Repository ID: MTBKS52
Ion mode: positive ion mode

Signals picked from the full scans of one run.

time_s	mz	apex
555	130.011	1.3e1
556	425.143	2.4e1
556	258.889	1.0e1
556	241.893	1.7e1
557	113.966	6.0e1
558	112.526	9.5e0
558	142.989	8.0e0
558	111.985	2.6e1
559	111.521	1.9e1
560	141.961	4.7e1
560	158.005	2.2e1
561	112.958	1.2e1
561	128.955	5.3e1
561	102.033	9.1e0
562	130.968	5.7e1
563	115.971	2.2e1
563	186.962	5.0e1
564	126.965	9.1e0
565	288.297	8.1e0
565	139.989	2.3e1
566	169.979	1.8e1
567	111.520	2.3e1
567	113.018	1.1e1
567	112.974	1.1e1
567	364.129	8.1e0
568	114.971	9.3e0
569	159.966	1.6e1
569	158.004	1.8e1
570	115.966	2.4e1
570	154.987	1.7e1
570	130.012	9.4e0
571	241.890	1.7e1
572	145.934	1.9e1
572	288.293	8.1e0
573	128.953	4.5e1
573	100.009	7.9e0
574	186.964	4.8e1
574	143.964	1.9e1
574	158.006	1.7e1
574	171.998	1.5e1
575	158.003	1.8e1
575	117.963	1.1e1
575	275.205	1.7e1
577	101.070	9.1e0
577	114.972	1.0e1
578	143.961	2.3e1
578	145.930	1.0e1
578	141.958	3.2e1
579	139.989	2.1e1
579	112.519	1.2e1
579	258.884	1.1e1
580	241.886	1.8e1
580	130.007	1.0e1
580	117.934	9.1e0
581	110.020	3.4e1
581	102.033	7.2e0
582	293.213	1.3e1
583	141.001	1.0e1
583	141.962	4.1e1
584	158.002	1.9e1
584	113.012	1.3e1
584	111.522	1.9e1
586	158.009	1.9e1
586	183.081	2.5e1
586	171.998	1.4e1
586	110.525	9.1e0
588	140.996	1.2e1
588	114.969	8.1e0
588	128.954	5.4e1
588	115.965	2.4e1
589	159.968	1.7e1
589	100.509	2.7e1
589	145.961	9.6e0
591	139.986	2.6e1
591	115.969	2.1e1
591	154.990	2.0e1
592	186.962	5.3e1
592	143.965	1.9e1
593	141.965	4.8e1
593	182.982	1.8e1
593	101.074	7.1e0
593	241.891	2.0e1
594	130.969	4.2e1
595	114.975	9.9e0
595	159.967	1.1e1
596	143.961	2.1e1
596	111.520	2.0e1
597	460.275	3.5e1
597	111.982	2.2e1
597	130.006	7.5e0
597	446.256	3.6e1
597	156.968	9.1e0
599	145.933	1.4e1
600	165.988	1.2e1
600	113.965	6.0e1
601	169.977	1.5e1
602	143.964	2.1e1
602	156.971	1.6e1
604	141.959	3.8e1
605	241.890	1.8e1
605	258.892	1.4e1
606	100.012	8.0e0
606	112.959	1.7e1
606	140.992	1.0e1
607	113.013	1.3e1
607	114.973	1.1e1
607	113.968	5.3e1
607	141.962	4.6e1
608	111.119	7.1e0
609	110.019	3.5e1
609	366.643	1.2e1
610	695.405	5.1e1
610	677.365	3.8e1
610	367.650	3.8e1
610	261.227	4.7e1
610	700.356	3.4e1
610	366.656	2.0e1
611	112.019	5.5e1
611	158.005	1.8e1
611	728.300	1.1e1
611	130.967	4.4e1
611	660.379	3.7e1
611	111.985	2.3e1
611	704.324	2.1e1
611	184.989	2.0e1
611	569.242	1.9e1
611	169.976	1.3e1
612	460.268	5.2e1
612	366.145	4.6e1
612	701.346	2.8e1
612	705.337	2.5e1
612	415.220	4.4e1
612	368.146	3.9e1
612	677.380	3.4e1
612	779.311	1.0e1
612	830.216	1.0e1
613	335.266	4.2e1
613	346.301	1.9e1
613	615.299	8.1e0
614	367.657	3.4e1
614	460.278	3.4e1
614	112.957	1.2e1
614	117.963	1.1e1
614	143.963	2.0e1
614	113.015	1.2e1
615	706.319	1.4e1
615	705.839	1.3e1
615	110.517	8.9e0
615	474.258	1.2e1
615	293.194	7.1e0
616	700.351	2.8e1
616	144.992	8.1e0
616	477.278	2.7e1
617	141.002	1.5e1
617	498.319	2.3e1
618	186.962	4.5e1
618	158.006	1.6e1
618	335.260	4.5e1
619	100.011	9.6e0
619	492.277	2.2e1
620	100.509	3.1e1
620	415.223	1.3e1
621	184.984	2.1e1
621	143.958	1.9e1
621	112.517	1.3e1
623	113.966	5.4e1
623	617.281	8.2e0
624	100.009	8.1e0
625	141.962	4.2e1
625	286.126	1.7e1
625	1153.649	9.1e0
626	596.291	1.0e1
626	573.227	1.0e1
627	285.120	1.6e1
627	1045.037	1.4e1
627	325.107	7.1e0
627	704.329	6.2e1
627	660.361	3.8e1
627	336.267	2.7e1
627	571.237	2.3e1
628	366.154	5.7e1
628	595.285	3.1e1
628	1043.517	2.2e1
628	269.177	1.8e1
628	735.283	1.5e1
628	1376.751	1.0e1
628	595.298	3.5e1
628	158.010	1.0e1
628	130.010	9.1e0
629	678.371	2.4e1
629	1042.514	1.6e1
629	660.375	3.9e1
629	781.276	9.3e0
630	368.147	6.1e1
630	708.419	4.1e1
630	706.836	3.4e1
630	468.311	2.1e1
630	1407.651	1.4e1
630	733.297	4.7e1
630	731.795	1.4e1
630	279.237	1.1e1
631	569.235	3.2e1
631	728.289	2.4e1
631	366.146	5.4e1
631	571.251	2.8e1
631	479.306	9.1e0
632	460.279	1.2e1
632	112.960	9.0e0
632	732.289	3.4e1
632	369.136	1.3e1
632	661.377	8.7e0
633	1152.670	2.8e1
633	111.521	2.3e1
633	516.318	2.0e1
633	113.019	1.4e1
633	114.976	9.1e0
633	715.337	1.1e1
633	171.991	9.0e0
634	154.989	1.4e1
634	521.275	2.4e1
634	241.889	1.6e1
635	111.525	2.0e1
635	370.159	1.2e1
635	652.261	7.1e0
635	492.278	5.7e1
635	412.200	1.8e1
635	471.070	9.0e0
636	452.246	3.4e1
636	159.966	1.1e1
636	143.965	2.1e1
636	479.293	1.1e1
636	651.270	7.1e0
637	100.508	2.8e1
637	184.991	2.8e1
637	677.382	2.5e1
637	115.963	1.8e1
637	293.211	1.3e1
637	497.308	3.1e1
637	617.263	2.0e1
637	521.747	9.9e0
637	722.424	8.1e0
638	704.345	2.0e1
638	111.982	1.9e1
638	140.998	1.6e1
638	368.148	2.6e1
638	412.214	1.8e1
638	154.997	1.5e1
639	701.350	2.7e1
639	143.961	2.1e1
640	141.959	3.1e1
641	186.962	4.4e1
641	100.513	2.4e1
641	262.226	1.3e1
641	540.303	1.3e1
641	522.269	9.1e0
642	112.516	1.2e1
642	286.122	1.1e1
642	715.328	9.1e0
642	158.006	1.4e1
642	145.949	1.2e1
642	144.983	9.7e0
642	287.627	8.1e0
643	113.014	1.2e1
643	571.239	1.2e1
644	139.989	2.3e1
644	182.978	1.9e1
644	706.833	1.1e1
644	258.896	9.1e0
644	184.983	2.1e1
644	309.209	1.0e1
645	293.207	9.1e0
645	368.144	4.1e1
645	243.209	1.1e1
646	779.317	8.1e0
646	141.966	4.0e1
646	110.019	3.1e1
646	286.625	1.1e1
647	366.152	2.6e1
647	735.285	1.1e1
647	695.402	5.6e1
647	705.330	1.8e1
647	355.279	1.6e1
648	659.377	2.6e1
648	367.650	2.3e1
648	140.995	1.6e1
648	171.990	1.0e1
649	595.290	5.2e1
649	111.981	1.4e1
649	577.275	5.5e1
649	184.986	2.6e1
649	163.996	8.1e0
650	113.966	5.0e1
650	648.185	8.1e0
650	139.990	2.4e1
651	477.276	5.8e1
651	115.969	1.7e1
651	111.519	2.5e1
651	145.962	9.1e0
652	330.127	1.2e1
652	158.000	1.6e1
652	115.964	1.5e1
652	144.984	1.2e1
653	112.518	1.6e1
653	493.272	1.0e1
654	143.965	2.0e1
654	521.256	9.9e0
654	156.965	9.1e0
654	101.073	8.1e0
655	452.246	1.6e1
655	1016.534	1.2e1
655	492.273	2.6e1
655	113.017	1.5e1
655	159.968	1.1e1
655	112.954	1.0e1
656	100.509	3.2e1
657	141.960	4.8e1
657	559.170	1.8e1
658	130.967	3.0e1
658	487.243	4.8e1
658	111.983	1.5e1
659	494.328	1.7e1
659	130.009	1.1e1
660	558.167	2.3e1
660	505.262	5.9e1
660	139.993	3.0e1
660	115.967	1.7e1
660	102.025	8.1e0
661	487.250	3.5e1
661	112.515	1.5e1
661	169.981	1.3e1
661	334.247	4.6e1
661	130.971	3.2e1
663	337.275	3.1e1
664	353.269	1.5e1
664	355.274	7.1e0
665	117.960	1.1e1
666	596.317	3.2e1
666	115.967	1.8e1
666	632.193	3.5e1
666	128.956	3.3e1
666	338.278	1.2e1
667	633.197	5.4e1
667	505.256	3.9e1
667	558.173	1.4e1
667	113.014	1.1e1
667	186.960	3.5e1
667	139.990	3.1e1
667	348.147	9.1e0
668	154.994	1.4e1
668	580.281	6.2e1
668	634.205	2.5e1
669	140.995	2.1e1
669	335.255	1.8e1
669	113.018	1.5e1
670	637.208	2.7e1
670	523.302	5.7e1
670	635.201	5.5e1
670	130.966	2.9e1
670	115.968	2.1e1
670	100.012	1.0e1
671	635.212	5.0e1
671	141.966	4.6e1
671	111.522	2.5e1
671	186.963	4.1e1
671	575.241	1.0e1
671	522.753	9.1e0
672	184.992	2.2e1
672	287.130	1.2e1
672	497.311	3.8e1
672	696.422	1.8e1
673	169.983	8.5e0
673	355.289	2.5e1
673	368.149	1.0e1
674	142.992	1.0e1
674	112.519	1.7e1
675	494.320	2.4e1
675	467.126	1.6e1
675	559.174	3.2e1
675	546.367	2.8e1
675	701.377	2.7e1
675	532.345	2.5e1
676	537.304	4.2e1
676	558.175	4.2e1
676	128.954	2.7e1
676	113.019	1.3e1
676	506.267	2.4e1
677	115.968	2.7e1
677	300.983	1.5e1
677	527.235	4.5e1
677	482.329	3.5e1
677	101.507	7.1e0
678	184.983	2.4e1
678	620.276	1.2e1
678	443.194	1.2e1
678	489.257	5.2e1
678	241.889	1.2e1
678	130.007	9.1e0
679	635.194	3.7e1
679	460.284	3.2e1
679	983.533	2.5e1
